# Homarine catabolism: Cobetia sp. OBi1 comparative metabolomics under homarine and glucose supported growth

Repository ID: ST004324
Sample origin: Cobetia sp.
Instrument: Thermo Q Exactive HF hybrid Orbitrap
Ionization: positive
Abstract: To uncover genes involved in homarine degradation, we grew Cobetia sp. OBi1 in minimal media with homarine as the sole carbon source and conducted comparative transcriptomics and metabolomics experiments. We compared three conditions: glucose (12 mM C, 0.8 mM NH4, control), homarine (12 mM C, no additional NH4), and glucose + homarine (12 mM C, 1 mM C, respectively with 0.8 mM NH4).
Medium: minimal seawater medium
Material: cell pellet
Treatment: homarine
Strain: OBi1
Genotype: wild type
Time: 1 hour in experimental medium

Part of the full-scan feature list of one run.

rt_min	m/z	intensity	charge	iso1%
3.34	118.065	2.2e5	-	-
3.46	153.074	9.7e5	1	7
3.47	171.084	1.9e6	1	7
3.53	124.039	9.9e4	1	9
3.56	172.091	8.3e4	1	9
3.58	170.081	5.0e5	-	-
3.68	252.109	5.0e5	1	11
3.68	276.196	1.2e5	-	-
3.70	118.065	2.5e5	-	-
3.70	136.062	2.1e5	1	6
3.70	274.274	1.2e5	-	-
3.71	276.108	1.4e5	1	13
3.71	321.166	1.0e5	1	17
3.73	150.113	3.0e5	1	8
3.88	181.127	9.6e4	-	-
3.90	118.065	2.1e5	-	-
3.90	230.248	1.2e5	1	17
3.92	191.049	1.6e5	-	-
4.31	118.065	2.1e5	-	-
4.36	452.851	5.3e5	-	-
4.36	71.061	1.6e5	-	-
4.36	742.729	1.4e5	-	-
4.38	118.065	4.0e5	-	-
4.38	112.062	1.3e5	-	-
4.38	307.912	1.2e5	-	-
4.39	162.973	2.6e5	-	-
4.44	383.153	2.0e5	-	-
4.59	112.076	1.1e5	-	-
4.65	268.104	1.6e7	1	11
4.65	273.089	7.7e6	1	11
4.65	141.047	1.1e6	1	5
4.65	272.092	2.3e5	-	-
4.70	270.109	1.6e5	1	10
4.70	269.102	1.6e5	-	-
4.74	105.043	8.1e4	-	-
4.75	220.118	2.6e5	1	12
4.75	563.143	8.4e4	-	-
4.77	136.062	4.9e6	1	5
4.83	137.059	8.7e4	-	-
4.93	166.086	4.8e5	-	-
4.93	124.039	2.0e5	-	-
4.95	89.108	1.5e5	-	-
4.98	120.081	2.9e5	1	11
5.00	234.077	1.5e5	-	-
5.00	355.934	9.9e4	-	-
5.03	174.136	1.5e5	1	12
5.03	122.096	8.7e4	-	-
5.05	106.087	1.1e5	-	-
5.08	268.014	1.7e5	-	-
5.08	257.113	1.1e5	-	-
5.10	144.982	1.3e6	-	-
5.10	296.046	1.0e6	1	5
5.10	250.988	1.0e6	-	-
5.10	146.980	5.8e5	-	-
5.10	341.104	2.3e5	-	-
5.10	367.094	2.0e5	-	-
5.10	292.014	1.1e5	-	-
5.10	354.099	8.6e4	-	-
5.11	353.936	2.5e5	-	-
5.11	128.131	8.0e4	-	-
5.14	62.061	2.7e5	-	-
5.16	64.016	1.9e5	-	-
5.16	233.915	1.6e5	-	-
5.16	235.913	1.4e5	-	-
5.16	60.064	1.3e5	-	-
5.16	124.087	8.0e4	-	-
5.22	405.152	4.1e5	1	36
5.22	410.137	2.4e5	1	23
5.23	78.035	3.0e5	-	-
5.23	130.159	1.7e5	-	-
5.25	183.113	9.6e4	-	-
5.26	84.058	8.8e4	-	-
5.28	60.064	1.4e5	-	-
5.31	298.088	1.2e5	-	-
5.34	60.045	1.0e5	-	-
5.36	252.171	1.1e5	-	-
5.39	83.061	7.7e6	1	5
5.39	313.059	1.1e5	-	-
5.40	227.033	1.8e5	-	-
5.42	308.160	1.4e5	-	-
5.43	92.037	5.4e5	-	-
5.46	79.042	2.6e5	-	-
5.48	196.108	1.9e7	-	-
5.48	280.131	1.4e5	-	-
5.49	227.028	2.3e5	-	-
5.51	92.050	2.7e5	-	-
5.57	78.035	7.2e5	-	-
5.57	368.161	2.3e5	-	-
5.57	71.061	1.5e5	-	-
5.57	313.058	1.3e5	-	-
5.58	275.103	1.0e8	1	15
5.58	94.066	6.4e7	-	-
5.58	119.061	3.2e6	1	8
5.58	137.634	1.1e6	-	-
5.58	138.477	1.0e6	-	-
5.60	138.055	9.9e8	1	8
5.60	141.074	1.4e7	1	7
5.60	187.123	3.7e6	-	-
5.60	278.121	2.6e6	-	-
5.60	279.127	1.0e6	-	-
5.60	276.292	1.1e5	-	-
5.61	197.111	1.9e6	-	-
5.61	412.150	6.3e5	-	-
5.63	231.113	4.4e6	1	16
5.63	95.069	4.2e6	-	-
5.63	93.058	1.4e6	-	-
5.63	138.175	4.7e5	-	-
5.63	211.144	2.4e5	-	-
5.64	140.062	2.2e6	1	18
5.64	137.969	6.0e5	-	-
5.64	227.030	2.7e5	-	-
5.64	98.091	2.6e5	-	-
5.64	280.131	1.8e5	-	-
5.66	96.045	2.0e6	-	-
5.66	97.084	9.5e5	-	-
5.66	91.042	4.3e5	-	-
5.66	79.042	3.3e5	-	-
5.66	197.105	2.3e5	-	-
5.66	413.154	1.8e5	-	-
5.67	95.063	2.8e5	-	-
5.67	349.143	2.2e5	-	-
5.69	137.935	4.7e5	-	-
5.70	142.080	4.6e6	-	-
5.70	234.132	1.4e5	-	-
5.70	273.921	1.4e5	-	-
5.72	188.126	5.1e5	-	-
5.73	139.052	3.7e6	1	8
5.73	78.035	5.6e5	-	-
5.75	96.072	1.2e5	-	-
5.75	60.045	1.0e5	-	-
5.78	137.969	9.1e5	-	-
5.78	97.048	1.3e5	-	-
5.79	138.139	7.0e5	-	-
5.81	138.099	2.5e5	-	-
5.81	227.025	2.0e5	-	-
5.82	84.064	3.9e5	-	-
5.82	137.047	2.8e5	-	-
5.82	95.072	1.6e5	-	-
5.84	199.127	3.2e5	-	-
5.85	138.173	3.3e5	-	-
5.87	110.060	6.6e5	-	-
5.87	81.045	1.0e5	-	-
5.88	118.065	3.4e5	-	-
5.88	95.024	1.1e5	-	-
5.91	308.160	1.4e5	-	-
5.91	252.171	1.0e5	-	-
5.91	90.092	9.5e4	-	-
5.93	138.205	1.9e5	-	-
5.94	80.050	2.2e5	-	-
5.94	313.058	1.4e5	-	-
5.94	84.058	8.2e4	-	-
5.97	138.477	5.0e5	-	-
6.00	297.085	8.8e5	1	21
6.00	160.037	8.4e5	-	-
6.02	78.035	3.2e5	-	-
6.03	138.095	1.2e5	-	-
6.05	157.134	1.3e5	-	-
6.05	122.097	8.2e4	-	-
6.11	274.274	1.2e5	-	-
6.14	80.050	1.3e5	-	-
6.16	85.077	9.9e4	-	-
6.17	96.081	2.2e5	-	-
6.19	75.100	1.3e5	-	-
6.20	265.004	1.3e5	-	-
6.29	161.092	1.5e5	-	-
6.30	309.041	1.9e5	-	-
6.30	239.139	1.4e5	-	-
6.30	292.014	1.1e5	-	-
6.30	149.014	9.2e4	-	-
6.30	112.076	9.1e4	-	-
6.32	353.936	2.4e5	-	-
6.32	268.014	1.6e5	-	-
6.32	284.197	9.3e4	-	-
6.33	116.107	9.8e4	-	-
6.36	87.092	2.3e5	-	-
6.36	235.913	2.0e5	1	7
6.36	95.069	1.2e5	-	-
6.36	354.099	8.6e4	-	-
6.43	233.915	2.1e5	-	-
6.44	250.988	9.1e5	-	-
6.44	355.934	1.1e5	-	-
6.46	137.046	6.4e5	-	-
6.57	131.118	2.2e5	-	-
6.62	296.046	8.9e5	-	-
6.62	341.104	2.0e5	-	-
6.72	144.982	1.7e6	-	-
6.72	146.980	7.5e5	-	-
6.72	132.102	6.1e5	1	6
6.72	98.072	2.1e5	-	-
6.72	101.071	1.9e5	-	-
6.72	73.077	1.8e5	-	-
6.72	112.087	1.4e5	-	-
6.72	125.071	8.2e4	-	-
6.76	228.098	9.0e4	1	11
6.80	112.062	9.7e4	-	-
6.90	115.123	2.6e5	-	-
6.95	118.052	1.5e5	-	-
6.95	225.207	8.2e4	-	-
6.96	153.077	1.1e6	-	-
6.96	136.051	2.4e5	1	6
6.98	150.058	3.4e5	-	-
6.98	133.032	8.8e4	-	-
7.03	89.108	1.7e5	-	-
7.05	117.049	1.1e7	1	2
7.05	112.051	1.8e6	1	4
7.05	113.108	1.3e6	-	-
7.05	233.090	8.9e5	1	5
7.05	228.092	2.3e5	1	6
7.06	139.030	2.7e5	-	-
7.06	116.052	2.5e5	-	-
7.11	138.055	2.4e7	1	8
7.11	141.074	3.1e5	-	-
7.11	87.092	2.5e5	-	-
7.11	86.097	1.3e5	-	-
7.11	119.061	1.2e5	-	-
7.11	112.087	1.1e5	-	-
7.11	142.080	9.4e4	-	-
7.14	133.099	5.1e5	1	7
7.14	87.094	2.0e5	-	-
7.23	96.081	2.1e5	-	-
7.23	74.061	8.9e4	-	-
7.29	104.071	1.7e6	1	5
7.29	88.076	1.4e6	-	-
7.29	234.077	2.7e5	-	-
7.29	171.092	1.1e5	-	-
7.29	114.111	8.7e4	-	-
7.31	180.008	9.2e5	-	-
7.31	115.948	1.1e5	-	-
7.31	86.061	1.1e5	-	-
7.31	100.937	8.5e4	-	-
7.31	165.988	8.2e4	-	-
7.32	181.011	5.2e7	1	3
7.32	171.113	8.2e5	-	-
7.32	367.094	2.8e5	-	-
7.32	194.118	9.6e4	-	-
7.34	64.016	2.4e5	-	-
7.34	119.992	1.4e5	-	-
7.35	105.043	1.0e5	-	-
7.35	115.948	9.5e4	-	-
7.35	60.045	9.3e4	-	-
7.37	62.061	4.6e5	-	-
7.39	60.064	1.7e5	-	-
7.39	98.097	9.0e4	-	-
7.42	130.159	2.0e5	-	-
7.46	124.100	3.8e7	-	-
7.46	205.097	4.2e5	1	14
7.46	182.153	2.4e5	-	-
7.46	126.104	1.6e5	-	-
7.48	123.097	9.5e5	-	-
7.48	188.071	3.4e5	-	-
7.48	123.103	3.1e5	-	-
7.48	190.107	2.5e5	-	-
7.56	258.181	2.6e5	1	13
7.64	152.057	1.1e5	-	-
7.67	96.081	1.8e5	-	-
7.67	137.046	8.7e4	-	-
7.79	139.143	2.3e5	-	-
7.92	175.108	8.5e5	1	7
7.92	144.066	2.1e5	1	6
7.97	118.065	4.3e5	-	-
7.97	112.062	1.5e5	-	-
8.06	96.081	1.8e5	-	-
8.13	111.092	2.9e5	-	-
8.13	139.123	2.9e5	-	-
8.13	100.112	8.8e4	-	-
8.13	182.165	8.0e4	1	13
8.23	244.093	1.2e6	1	10
8.23	266.075	1.8e5	1	12
8.23	487.179	1.2e5	1	19
8.25	112.051	2.1e6	1	4
8.25	157.097	6.4e5	1	8
8.33	118.086	3.5e6	-	-
8.33	398.140	8.8e4	1	17
8.39	127.073	1.1e5	-	-
8.40	126.137	5.9e5	-	-
8.40	177.036	5.6e5	1	4
8.42	80.132	1.4e5	-	-
8.45	155.054	1.0e7	1	4
8.45	122.081	1.2e6	1	4
8.45	152.057	8.3e5	1	5
8.45	200.112	4.0e5	1	6
8.45	156.038	1.2e5	1	11
8.49	138.028	1.1e5	-	-
8.50	156.051	1.1e5	-	-
8.50	154.051	7.9e4	-	-
8.54	149.023	1.2e5	-	-
8.56	144.077	1.4e5	-	-
8.56	338.342	9.1e4	1	28
8.59	166.072	7.4e5	1	6
8.59	194.085	1.5e5	1	8
8.59	276.196	1.4e5	-	-
8.69	84.081	3.1e5	1	7
8.71	130.086	2.5e6	1	6
8.81	167.154	9.8e4	-	-
8.91	127.050	4.6e5	1	5
9.06	116.071	1.3e6	1	6
9.07	122.108	5.8e5	-	-
9.09	123.115	2.4e6	1	6
9.09	70.066	3.1e5	-	-
9.09	106.087	1.9e5	-	-
9.09	77.110	1.5e5	-	-
9.09	121.102	1.3e5	-	-
9.09	112.062	8.1e4	-	-
9.12	118.065	3.5e5	-	-
9.14	115.087	3.6e5	-	-
9.15	284.099	1.1e6	1	11
9.15	289.084	7.7e5	-	-
9.17	152.057	1.0e6	1	5
9.17	157.042	7.0e5	1	6
9.20	322.166	1.4e5	2	40
9.20	136.076	8.6e4	-	-
9.22	182.081	3.4e5	-	-
9.22	290.088	9.6e4	-	-
9.23	212.095	2.7e6	1	7
9.23	643.325	4.3e5	1	37
9.23	96.081	9.7e4	-	-
9.25	206.103	1.5e5	-	-
9.34	161.092	8.5e7	1	6
9.34	144.065	2.0e7	1	7
9.34	130.050	2.8e6	1	5
9.34	115.087	2.0e6	1	6
9.34	98.061	4.5e5	-	-
9.34	171.076	3.9e5	1	11
9.34	183.074	3.7e5	-	-
9.34	160.562	8.5e4	-	-
9.36	84.045	2.6e6	1	5
9.36	162.090	5.9e5	1	6
9.36	239.070	1.7e5	-	-
9.36	145.063	8.5e4	-	-
9.36	102.055	8.2e4	-	-
9.37	68.050	8.9e4	-	-
9.39	60.045	3.7e5	1	10
9.40	116.090	1.1e5	-	-
9.43	142.991	1.3e5	-	-
9.43	219.145	8.1e4	-	-
9.45	97.076	4.0e6	1	5
9.46	88.064	1.8e5	-	-
9.46	143.208	1.4e5	-	-
9.46	98.084	1.1e5	-	-
9.46	718.022	8.9e4	-	-
9.46	95.024	8.1e4	-	-
9.48	68.050	1.6e5	-	-
9.48	60.058	1.2e5	-	-
9.48	221.059	1.1e5	-	-
9.49	143.081	2.6e8	1	7
9.49	144.079	1.9e6	1	6
9.49	718.059	3.0e5	-	-
9.49	142.638	2.3e5	-	-
9.49	143.527	2.1e5	-	-
9.49	101.071	1.7e5	-	-
9.49	283.050	1.6e5	-	-
9.49	201.135	9.8e4	-	-
9.51	557.053	1.4e5	1	51
9.51	720.056	1.1e5	-	-
9.53	71.038	1.4e5	-	-
9.53	720.019	8.4e4	-	-
9.54	143.171	1.1e5	-	-
9.56	723.052	1.4e5	-	-
9.56	714.565	8.6e4	-	-
9.56	821.070	8.3e4	-	-
9.57	714.065	1.0e6	-	-
9.57	710.071	4.3e5	-	-
9.57	556.054	2.8e5	-	-
9.57	553.558	1.0e5	-	-
9.57	819.074	8.5e4	-	-
9.65	713.067	8.0e6	-	-
9.65	711.070	6.5e6	1	15
9.65	715.064	6.2e6	1	11
9.65	553.059	1.0e6	-	-
9.65	721.055	4.9e5	-	-
9.65	550.063	4.2e5	-	-
9.65	606.062	2.2e5	-	-
9.65	871.078	9.5e4	-	-
9.65	817.075	8.3e4	-	-
9.67	719.058	1.5e6	-	-
9.67	552.060	1.0e6	-	-
9.67	340.047	8.1e5	-	-
9.67	554.057	8.1e5	-	-
9.67	177.044	8.0e5	-	-
9.67	707.076	7.6e5	1	10
9.67	551.062	6.7e5	-	-
9.67	446.054	4.5e5	1	28
9.67	444.057	3.6e5	1	41
9.67	393.050	2.1e5	-	-
9.67	418.553	1.4e5	-	-
9.67	549.065	1.4e5	-	-
9.67	872.077	1.2e5	-	-
9.67	395.048	9.5e4	-	-
9.67	312.547	9.3e4	-	-
9.67	450.048	8.7e4	-	-
9.67	554.557	8.3e4	-	-
9.68	391.053	2.0e5	-	-
9.68	499.057	2.0e5	-	-
9.68	497.060	1.3e5	-	-
9.68	501.054	1.3e5	-	-
9.68	873.075	1.2e5	1	87
9.68	713.567	9.2e4	-	-
9.70	709.073	3.3e6	-	-
9.70	338.050	1.0e6	-	-
9.70	179.041	7.9e5	-	-
